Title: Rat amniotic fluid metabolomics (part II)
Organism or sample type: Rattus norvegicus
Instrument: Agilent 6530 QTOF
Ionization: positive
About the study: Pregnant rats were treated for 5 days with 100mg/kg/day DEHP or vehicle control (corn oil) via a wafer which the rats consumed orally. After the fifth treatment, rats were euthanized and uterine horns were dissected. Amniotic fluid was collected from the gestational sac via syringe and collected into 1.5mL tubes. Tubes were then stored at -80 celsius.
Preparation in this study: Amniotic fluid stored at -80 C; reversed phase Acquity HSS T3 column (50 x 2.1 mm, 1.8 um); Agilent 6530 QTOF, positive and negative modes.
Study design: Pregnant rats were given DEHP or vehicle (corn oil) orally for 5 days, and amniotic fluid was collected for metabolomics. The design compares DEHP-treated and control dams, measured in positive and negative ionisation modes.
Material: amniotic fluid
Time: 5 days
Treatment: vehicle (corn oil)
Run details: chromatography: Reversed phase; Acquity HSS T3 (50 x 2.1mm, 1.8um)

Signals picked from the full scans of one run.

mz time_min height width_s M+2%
363.165 22.69 1.5e4 3 -
361.167 22.70 3.8e4 3 -
349.214 22.70 1.8e4 3 -
319.195 22.71 7.2e4 3 -
337.169 22.71 3.2e4 3 -
429.301 22.73 1.6e4 3 -
481.366 22.73 1.5e4 3 -
413.322 22.75 1.8e4 3 -
501.375 22.76 1.6e4 4 -
545.402 22.76 1.5e4 3 -
206.631 22.76 1.4e4 7 -
408.309 22.78 3.3e5 3 -
228.195 22.78 2.9e4 3 -
431.383 22.78 1.8e4 3 -
424.284 22.78 1.4e4 3 -
406.326 22.81 1.5e4 3 -
395.222 22.83 1.3e5 5 41
168.614 22.83 2.9e4 5 -
354.198 22.83 2.8e4 4 -
301.212 22.83 2.4e4 4 -
573.417 22.83 1.5e4 3 14
336.222 22.83 2.1e5 4 3
295.195 22.83 1.9e5 4 3
551.436 22.83 5.6e4 3 8
341.202 22.83 1.8e4 4 -
845.622 22.83 1.8e4 3 -
491.371 22.83 1.6e4 4 -
522.383 22.83 1.5e4 3 -
408.310 22.84 5.1e5 3 4
221.175 22.84 7.2e4 3 -
228.196 22.84 6.4e4 3 -
250.178 22.84 6.3e4 4 -
793.629 22.84 4.3e4 3 14
266.173 22.84 3.5e4 3 -
369.211 22.84 3.5e4 3 -
362.304 22.84 3.3e4 3 -
222.182 22.84 2.9e4 3 -
244.191 22.84 2.3e4 3 -
220.168 22.84 2.1e4 3 -
284.295 22.85 1.6e4 4 -
306.277 22.86 1.4e4 5 -
365.269 22.88 7.3e4 3 -
321.212 22.91 1.3e5 3 -
380.212 22.91 6.9e4 3 -
362.238 22.91 3.7e4 3 -
382.208 22.91 2.9e4 3 16
603.461 22.91 2.8e4 2 -
327.228 22.91 1.5e4 3 -
332.293 22.92 1.4e5 3 -
310.311 22.92 6.2e4 3 2
381.297 22.92 4.1e4 3 -
471.364 22.92 1.7e4 3 -
515.391 22.92 1.6e4 3 24
563.267 22.93 5.8e4 4 9
371.226 22.94 4.5e4 2 6
186.117 22.94 1.7e4 3 -
389.199 22.95 2.3e4 3 43
671.575 22.97 3.4e4 13 15
213.640 22.98 1.9e4 13 -
358.309 23.01 4.7e4 3 -
269.248 23.03 2.6e4 3 -
365.246 23.07 3.6e5 3 3
343.264 23.07 2.4e5 3 4
191.109 23.07 1.8e5 3 -
362.237 23.07 6.9e4 3 -
360.292 23.07 3.6e4 3 -
413.267 23.08 2.6e5 3 -
350.237 23.09 3.4e4 3 -
393.298 23.10 5.5e4 5 6
319.264 23.11 7.3e5 3 3
179.109 23.11 3.1e5 3 -
338.237 23.11 1.8e5 3 -
341.246 23.11 8.9e4 3 -
287.237 23.11 5.3e4 3 -
369.351 23.11 2.7e4 5 -
326.237 23.13 2.6e4 3 -
167.109 23.14 8.5e4 3 -
187.622 23.14 2.7e4 3 -
314.236 23.14 1.4e4 2 -
295.263 23.15 3.3e4 2 -
483.346 23.16 2.5e4 3 -
323.227 23.18 1.3e5 4 3
364.253 23.18 1.2e5 4 -
423.253 23.18 1.2e5 4 39
607.497 23.18 2.7e4 3 10
382.228 23.18 2.5e4 4 40
329.244 23.18 2.4e4 3 -
182.631 23.18 2.3e4 5 -
407.254 23.18 1.7e4 4 -
645.292 23.23 1.2e5 4 11
583.256 23.23 1.2e5 4 23
613.266 23.23 7.1e4 3 17
667.273 23.23 4.6e4 3 13
603.223 23.23 3.8e4 3 -
605.237 23.23 3.4e4 4 -
607.253 23.23 3.4e4 4 10
581.240 23.23 2.8e4 4 -
299.140 23.23 2.2e4 3 7
583.754 23.23 1.9e4 4 -
867.371 23.23 1.6e4 3 20
